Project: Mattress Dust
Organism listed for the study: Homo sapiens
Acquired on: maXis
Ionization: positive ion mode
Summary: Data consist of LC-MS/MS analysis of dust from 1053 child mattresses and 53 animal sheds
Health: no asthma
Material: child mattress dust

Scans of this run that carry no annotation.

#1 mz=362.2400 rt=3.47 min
232.074 3
362.241 100

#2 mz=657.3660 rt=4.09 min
657.366 100

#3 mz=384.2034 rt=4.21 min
133.087 10
177.109 11
381.697 13
384.202 100

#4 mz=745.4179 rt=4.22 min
745.419 100

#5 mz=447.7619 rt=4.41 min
133.086 81
144.077 73
166.090 52
177.113 100
189.036 51
218.097 68
233.064 81

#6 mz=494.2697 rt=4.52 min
144.079 7
177.109 6
491.254 5
491.762 6
492.263 5
494.269 100

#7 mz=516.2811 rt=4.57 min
177.111 9
233.069 4
277.089 5
513.773 6
516.281 100

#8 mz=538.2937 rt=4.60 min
133.087 4
166.089 5
177.113 4
535.277 5
535.781 3
538.294 100

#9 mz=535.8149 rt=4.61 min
133.088 68
144.078 76
166.090 50
177.110 100
188.100 49
240.115 47

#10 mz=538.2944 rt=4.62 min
166.084 5
177.110 12
535.278 7
535.783 8
538.294 100

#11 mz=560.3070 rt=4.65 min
133.086 3
144.076 5
166.088 5
177.111 5
557.300 5
557.803 6
560.307 100

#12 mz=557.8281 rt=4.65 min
133.085 100
144.075 86
166.088 75
177.112 95
210.119 52
221.139 80

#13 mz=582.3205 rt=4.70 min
133.088 3
144.075 4
166.087 3
177.114 7
579.314 5
579.810 4
580.318 4
582.323 100

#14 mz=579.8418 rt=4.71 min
133.087 100
144.075 81
177.111 99
221.137 67

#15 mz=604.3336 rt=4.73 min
133.086 5
144.075 3
166.088 3
177.112 5
178.117 2
221.134 3
265.169 3
601.325 3
601.826 2
602.333 5
604.334 100

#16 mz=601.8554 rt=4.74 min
133.086 89
144.077 90
166.091 28
177.113 100
178.116 24
199.091 25
210.117 22
221.136 30
287.148 20

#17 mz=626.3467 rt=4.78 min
133.086 4
144.078 3
166.089 6
177.111 7
188.102 4
221.134 3
435.219 2
623.832 2
626.347 100

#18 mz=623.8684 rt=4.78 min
133.085 100
144.077 39
166.089 28
177.111 33
221.139 17
243.119 18
622.015 20

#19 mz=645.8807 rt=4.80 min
133.085 92
134.089 24
144.076 100
166.089 45
175.097 19
177.110 95
188.100 38
210.114 27
221.135 29
254.139 17
375.188 17
551.305 19

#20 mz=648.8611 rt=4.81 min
133.085 7
144.076 8
166.091 3
177.112 6
188.104 6
210.110 3
645.842 2
646.351 3
648.862 100

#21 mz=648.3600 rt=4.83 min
133.085 6
144.078 9
166.089 4
177.111 6
188.094 4
646.348 4
648.360 100

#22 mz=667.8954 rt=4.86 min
133.086 100
144.077 85
166.088 74
175.094 24
177.112 81
188.102 39
210.116 61
221.139 38
243.121 21
463.245 22

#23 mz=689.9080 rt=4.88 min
102.069 21
117.094 19
133.086 99
144.075 97
155.099 24
166.090 58
177.112 100
178.120 20
188.099 40
210.113 25
221.139 21
232.132 19

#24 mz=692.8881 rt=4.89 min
133.086 9
144.078 9
166.091 5
177.111 9
221.136 4
232.132 4
689.372 4
689.890 6
692.886 100

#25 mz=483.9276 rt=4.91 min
133.086 26
139.032 28
144.077 34
145.016 20
161.041 17
166.089 21
174.071 21
177.112 47
183.062 17
189.045 29
207.054 16
210.116 20
233.071 45
251.077 15
277.097 27
481.923 38
482.255 75
483.926 100

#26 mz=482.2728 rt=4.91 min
133.086 100
139.031 49
144.076 66
148.038 40
152.059 42
162.992 36
166.092 41
174.071 42
177.110 96
188.101 46
189.042 42
196.082 46
207.054 37
232.129 43
233.068 91
251.077 35
277.095 54
479.244 41

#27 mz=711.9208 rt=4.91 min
124.084 29
131.069 29
133.086 57
144.076 91
155.095 25
166.090 79
177.112 100
188.101 82
210.116 60
221.135 48
265.158 28

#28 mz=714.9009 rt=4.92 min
133.084 16
144.074 14
166.091 7
177.110 21
188.099 11
210.117 10
221.139 7
232.123 13
714.902 100

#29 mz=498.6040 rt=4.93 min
133.087 29
139.032 14
144.075 37
152.059 10
161.052 15
166.089 17
177.114 31
189.041 12
233.073 18
243.119 10
262.120 17
277.095 11
284.138 12
375.196 14
481.917 24
496.598 39
496.934 53
498.602 100

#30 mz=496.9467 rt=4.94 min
102.065 36
133.085 82
139.030 17
144.077 100
148.036 20
152.060 18
166.088 69
174.074 23
177.111 94
188.104 26
189.038 22
210.116 25
218.100 18
221.136 25
233.069 30
251.081 21
277.097 29
375.195 20

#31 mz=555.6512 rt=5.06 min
124.080 19
131.057 21
133.086 65
144.077 46
166.090 70
174.073 25
177.112 100
188.103 34
210.118 22
221.137 21
265.165 19
277.091 21
391.196 22
435.224 22
463.253 22
507.279 22

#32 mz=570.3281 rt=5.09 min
102.067 25
133.085 96
144.076 100
162.042 15
166.088 90
177.112 87
188.103 34
210.115 14
218.100 12
232.130 15
243.120 15
347.169 15
375.200 13
393.205 29
463.253 15
551.302 13

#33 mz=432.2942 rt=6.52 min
107.085 8
121.065 61
133.085 24
147.080 36
148.080 11
149.095 13
161.104 7
165.090 62
166.095 9
177.126 100
178.129 12
203.141 7
209.114 22
221.152 82
222.153 13
315.180 12
359.207 17
415.265 13

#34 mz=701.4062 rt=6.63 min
701.408 100

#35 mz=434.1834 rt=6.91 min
107.085 36
119.086 100
121.040 38
135.080 51
139.052 23
175.043 13
303.117 21
415.201 13
417.270 20
418.283 12

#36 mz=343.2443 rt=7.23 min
278.281 7
288.268 5
308.293 15
343.244 100

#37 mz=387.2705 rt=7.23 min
254.247 18
255.252 3
268.262 5
387.270 100

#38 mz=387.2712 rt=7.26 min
136.924 2
254.245 9
268.264 11
269.264 4
387.271 100

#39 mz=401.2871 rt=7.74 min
281.246 6
296.294 88
297.297 28
298.298 4
399.177 4
401.286 100

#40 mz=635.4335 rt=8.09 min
133.085 5
177.112 10
553.305 12
633.331 9
635.434 100

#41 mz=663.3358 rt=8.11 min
339.160 2
543.381 6
544.392 2
562.400 2
563.402 2
661.402 3
663.337 100

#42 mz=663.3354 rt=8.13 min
543.387 5
661.393 3
663.335 100

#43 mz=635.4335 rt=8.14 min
133.087 6
169.194 5
177.111 13
539.412 8
556.436 6
633.339 11
635.433 100

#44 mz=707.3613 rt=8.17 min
133.086 4
587.412 6
606.414 3
607.425 4
707.361 100

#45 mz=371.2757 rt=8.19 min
283.262 96
284.264 15
309.281 6
310.310 10
313.268 6
369.298 6
371.275 100

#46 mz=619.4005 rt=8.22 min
619.303 7
619.401 100

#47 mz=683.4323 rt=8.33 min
683.433 100

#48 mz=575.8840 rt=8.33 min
133.087 79
144.076 90
166.090 99
177.114 100
188.104 44
221.135 39
232.137 44
333.189 94
377.211 36

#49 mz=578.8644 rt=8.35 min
133.084 8
177.111 7
333.184 12
578.863 100

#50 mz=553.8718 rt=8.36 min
133.086 16
144.078 9
166.088 9
175.092 4
177.113 11
215.092 4
289.158 5
333.189 5
419.220 6
463.254 7
551.354 100
552.357 48

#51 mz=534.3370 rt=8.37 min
131.068 3
133.085 10
144.076 6
166.084 4
177.111 4
188.101 3
221.136 6
289.154 9
331.174 3
333.184 6
334.195 3
377.214 3
525.294 3
531.331 3
531.380 4
531.826 4
532.337 4
534.337 100

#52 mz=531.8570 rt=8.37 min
102.066 29
121.065 31
131.067 24
133.085 100
144.076 46
166.086 52
177.110 76
265.165 31
289.157 28
331.178 30
333.187 67
375.193 30
377.213 40
419.229 35
421.242 31

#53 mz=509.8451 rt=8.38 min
133.086 13
144.075 9
166.089 6
177.110 11
221.137 8
287.148 4
289.159 6
331.167 4
333.187 11
334.186 4
377.214 6
385.251 6
415.176 4
419.227 5
421.238 5
481.251 4
507.326 100
508.330 43

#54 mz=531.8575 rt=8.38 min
89.061 24
133.087 57
144.078 48
166.092 25
177.110 43
247.202 24
289.151 26
333.186 100
334.194 30
399.281 24

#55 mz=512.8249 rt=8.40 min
133.085 9
144.075 9
166.089 11
177.109 5
221.138 4
289.155 5
333.187 4
377.218 6
399.269 4
482.268 4
509.795 5
512.823 100

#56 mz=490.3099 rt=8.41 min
117.086 2
122.063 2
133.086 7
144.076 6
166.088 3
177.111 7
289.160 4
331.171 2
333.189 5
375.195 3
377.210 5
419.224 3
463.254 2
481.265 2
487.295 3
487.806 6
488.312 2
490.310 100

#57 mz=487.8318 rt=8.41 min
102.068 16
117.092 17
133.085 100
144.077 66
166.090 18
177.110 36
188.097 14
221.139 19
289.161 29
333.187 40
334.190 19
352.319 13
375.194 20
377.218 22
385.258 16
399.269 14
419.225 16
443.299 13

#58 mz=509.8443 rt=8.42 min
421.219 4
507.325 100
508.330 45

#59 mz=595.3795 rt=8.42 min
509.272 3
595.380 100

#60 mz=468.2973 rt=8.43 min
133.085 7
144.076 7
166.086 2
177.110 9
178.114 3
222.145 3
289.158 5
290.161 2
333.186 7
377.212 7
378.213 3
385.169 3
465.293 4
465.790 4
466.305 3
468.298 100

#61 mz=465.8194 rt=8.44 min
133.084 9
144.074 5
177.111 11
178.115 3
199.094 3
289.160 6
333.188 5
337.163 5
338.164 3
377.206 8
378.211 3
463.302 100
464.305 54

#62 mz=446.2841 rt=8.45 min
133.084 5
177.113 8
283.264 3
289.164 4
333.185 5
375.198 4
419.221 3
421.252 3
435.226 3
437.230 3
443.273 5
443.341 4
444.286 5
444.341 3
446.283 100

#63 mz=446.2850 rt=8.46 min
133.086 12
177.114 10
289.161 7
333.188 12
371.249 6
378.213 6
421.230 6
437.227 13
443.281 7
443.774 6
446.284 100

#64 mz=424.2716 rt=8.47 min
233.067 12
309.276 49
324.325 35
333.187 17
385.176 15
421.268 10
421.762 12
422.267 11
424.269 100

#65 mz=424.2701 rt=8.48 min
309.278 11
324.324 100
325.327 5
385.169 6
421.274 6
421.766 6
424.272 31

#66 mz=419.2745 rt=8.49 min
233.067 4
293.133 5
297.275 38
298.282 28
299.283 5
333.162 3
419.275 100

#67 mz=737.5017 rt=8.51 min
737.501 100

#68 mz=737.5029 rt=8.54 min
737.501 100

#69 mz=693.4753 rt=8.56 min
693.475 100

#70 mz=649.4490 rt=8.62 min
561.392 1
649.449 100

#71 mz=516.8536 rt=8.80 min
133.085 100
144.077 70
177.112 67
183.207 37
283.257 64
333.186 36
375.219 45
481.263 42

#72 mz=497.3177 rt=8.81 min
133.085 12
144.078 5
177.112 10
481.267 6
494.312 5
497.317 100

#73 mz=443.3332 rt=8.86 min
144.078 3
309.277 23
310.283 7
323.290 4
377.211 3
443.332 100

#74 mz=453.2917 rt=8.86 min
133.086 12
451.298 12
453.290 100
